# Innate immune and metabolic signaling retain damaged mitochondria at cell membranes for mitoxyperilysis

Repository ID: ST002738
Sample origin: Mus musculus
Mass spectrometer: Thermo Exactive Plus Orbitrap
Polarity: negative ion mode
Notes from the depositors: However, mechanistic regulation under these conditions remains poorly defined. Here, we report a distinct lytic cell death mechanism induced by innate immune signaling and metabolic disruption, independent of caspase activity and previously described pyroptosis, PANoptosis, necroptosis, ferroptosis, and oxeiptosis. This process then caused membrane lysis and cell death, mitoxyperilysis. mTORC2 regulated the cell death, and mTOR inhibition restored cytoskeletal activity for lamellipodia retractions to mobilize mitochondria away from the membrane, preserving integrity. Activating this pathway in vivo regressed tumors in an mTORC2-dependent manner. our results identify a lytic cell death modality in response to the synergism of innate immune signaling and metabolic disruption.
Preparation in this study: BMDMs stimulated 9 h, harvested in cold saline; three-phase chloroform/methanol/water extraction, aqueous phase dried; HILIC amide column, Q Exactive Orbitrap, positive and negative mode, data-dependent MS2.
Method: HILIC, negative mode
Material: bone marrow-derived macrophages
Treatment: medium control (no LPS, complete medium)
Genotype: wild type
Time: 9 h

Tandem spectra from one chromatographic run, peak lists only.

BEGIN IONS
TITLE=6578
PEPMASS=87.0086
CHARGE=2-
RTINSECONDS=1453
51.2583 57
54.5101 75
55.4796 61
55.8746 57
57.8896 61
58.3636 56
82.9182 72
83.7670 82
87.0086 999
95.1982 73
95.5251 70
96.7585 70
END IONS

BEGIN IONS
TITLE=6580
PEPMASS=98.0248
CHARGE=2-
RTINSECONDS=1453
52.9410 5
57.7697 5
91.6322 5
98.0248 999
104.4917 6
110.4041 5
112.7792 5
117.8924 6
END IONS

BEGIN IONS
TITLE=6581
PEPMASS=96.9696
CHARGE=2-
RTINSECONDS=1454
78.9588 999
96.9696 221
END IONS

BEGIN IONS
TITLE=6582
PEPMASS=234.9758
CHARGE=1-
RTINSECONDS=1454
59.0133 999
131.9728 93
175.9626 68
END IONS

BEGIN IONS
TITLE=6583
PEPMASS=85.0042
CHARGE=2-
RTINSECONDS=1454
51.1488 6
51.4470 6
57.9929 86
60.9142 7
62.9169 6
66.5995 7
68.6745 7
82.3234 7
85.0042 999
89.5981 8
103.3289 8
END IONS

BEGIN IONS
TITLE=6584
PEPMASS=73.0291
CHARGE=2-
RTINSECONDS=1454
50.1466 9
55.3157 9
57.1190 10
57.4888 9
59.3263 10
59.8754 11
64.3588 11
64.6420 12
65.1190 12
73.0292 999
END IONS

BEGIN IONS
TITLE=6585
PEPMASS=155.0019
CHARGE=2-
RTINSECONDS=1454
55.0537 180
59.0133 549
68.7907 184
71.6140 183
72.9928 231
78.2087 194
84.0453 270
93.7319 211
96.9601 280
96.9697 999
111.0452 239
111.0818 324
114.0975 265
124.3956 211
128.0353 259
137.6902 200
172.9583 294
END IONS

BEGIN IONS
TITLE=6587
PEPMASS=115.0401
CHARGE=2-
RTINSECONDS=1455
59.0133 213
65.1396 23
69.0341 31
71.0135 224
71.0499 999
73.0291 35
73.0403 133
97.0296 187
110.8856 26
115.0401 655
125.4660 24
125.6204 25
131.1413 25
END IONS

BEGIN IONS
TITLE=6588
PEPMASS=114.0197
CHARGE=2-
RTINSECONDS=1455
52.0186 57
57.4580 23
61.4269 24
67.2747 24
69.3319 26
69.7424 21
72.0087 55
72.9928 176
77.7717 22
84.0155 23
84.5296 23
85.4394 24
86.0247 26
90.2448 26
96.0091 999
111.6982 26
114.0197 228
115.8221 27
116.5051 23
119.2337 24
END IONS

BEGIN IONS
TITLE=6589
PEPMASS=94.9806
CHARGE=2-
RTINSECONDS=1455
68.0137 38
76.9697 999
94.9806 524
END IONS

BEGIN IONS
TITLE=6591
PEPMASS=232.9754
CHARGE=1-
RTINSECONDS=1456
59.0133 999
188.9858 68
END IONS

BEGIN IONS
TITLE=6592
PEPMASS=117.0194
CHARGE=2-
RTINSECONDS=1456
59.0133 38
73.0291 999
99.0088 103
117.0194 277
END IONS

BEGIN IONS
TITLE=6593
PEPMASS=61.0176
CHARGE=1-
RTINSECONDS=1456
60.9881 66
60.9926 32
61.0176 999
END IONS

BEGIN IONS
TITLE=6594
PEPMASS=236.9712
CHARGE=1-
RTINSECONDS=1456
59.0133 999
78.9587 23
133.9683 100
177.9579 62
194.9819 34
END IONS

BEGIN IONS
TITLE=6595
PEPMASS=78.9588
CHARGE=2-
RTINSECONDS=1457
78.9588 999
END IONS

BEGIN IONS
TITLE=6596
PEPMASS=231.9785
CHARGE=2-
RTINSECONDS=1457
59.0133 999
187.9886 81
END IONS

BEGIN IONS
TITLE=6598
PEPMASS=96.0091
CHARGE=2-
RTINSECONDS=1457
50.9208 34
52.0186 231
60.2733 42
62.2480 37
62.8642 38
66.2012 38
67.7572 42
67.8310 37
68.0138 366
68.3570 37
71.2185 39
72.3838 48
75.1138 43
75.6727 43
77.9692 249
78.9587 221
84.6073 44
96.0091 999
END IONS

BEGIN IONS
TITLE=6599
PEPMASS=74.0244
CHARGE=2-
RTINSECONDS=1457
53.5406 21
55.8595 23
56.9894 21
57.9929 492
58.0054 134
60.8592 32
70.8228 24
72.4088 31
74.0244 999
89.8462 31
END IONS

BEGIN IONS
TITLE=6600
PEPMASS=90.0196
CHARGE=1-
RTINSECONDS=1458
53.9749 180
59.0675 186
90.0195 999
END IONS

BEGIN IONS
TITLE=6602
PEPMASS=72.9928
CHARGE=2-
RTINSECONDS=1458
66.4157 9
70.6907 9
71.1473 11
72.9928 999
77.4866 8
END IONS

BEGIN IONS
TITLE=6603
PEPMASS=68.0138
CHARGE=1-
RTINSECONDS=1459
50.0030 551
65.9981 26
68.0138 999
END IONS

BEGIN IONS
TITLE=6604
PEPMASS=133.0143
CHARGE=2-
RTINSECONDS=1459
59.0132 24
71.0135 377
72.9927 92
89.0244 52
115.0037 999
133.0144 499
END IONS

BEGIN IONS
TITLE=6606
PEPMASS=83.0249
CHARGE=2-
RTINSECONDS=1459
53.3455 24
56.9969 20
65.0140 61
66.9587 32
68.0012 51
70.2290 20
72.4644 19
76.7324 21
80.9008 21
81.0344 25
83.0249 999
91.6335 34
91.6571 22
102.1536 23
103.0471 21
END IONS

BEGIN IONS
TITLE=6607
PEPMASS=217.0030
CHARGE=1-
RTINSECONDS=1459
59.0133 999
78.9588 25
96.9697 103
174.9927 492
217.0034 121
END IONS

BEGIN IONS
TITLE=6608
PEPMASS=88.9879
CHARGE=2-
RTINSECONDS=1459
51.2355 32
53.5857 44
54.9332 37
55.2974 38
55.8671 35
59.0133 999
60.9925 457
62.7002 41
78.2645 39
80.6829 40
81.3446 38
84.6708 39
86.3858 42
86.4805 41
88.9879 290
105.2632 38
END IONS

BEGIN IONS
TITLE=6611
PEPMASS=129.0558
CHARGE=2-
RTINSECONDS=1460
52.1959 27
57.0340 255
58.7101 27
59.0133 471
67.8241 28
70.7665 34
72.1765 28
73.0291 41
77.4811 34
78.3371 31
79.1442 31
83.0499 50
85.0293 220
85.0657 189
85.4086 28
86.4355 29
88.4357 28
90.3868 30
98.2547 39
108.2725 33
111.0452 295
122.1663 33
129.0559 999
147.6380 33
END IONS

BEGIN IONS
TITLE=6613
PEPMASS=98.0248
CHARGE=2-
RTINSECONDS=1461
75.3391 5
80.0140 6
98.0248 999
104.7504 5
END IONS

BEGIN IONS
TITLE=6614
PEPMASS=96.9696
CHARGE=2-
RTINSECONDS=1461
78.9588 999
96.9696 236
END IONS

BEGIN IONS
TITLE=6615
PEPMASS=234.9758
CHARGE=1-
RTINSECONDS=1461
59.0133 999
131.9728 86
175.9627 76
END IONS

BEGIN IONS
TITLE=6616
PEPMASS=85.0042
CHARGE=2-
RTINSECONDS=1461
54.4548 7
56.9317 7
57.9929 107
70.5149 7
85.0042 999
END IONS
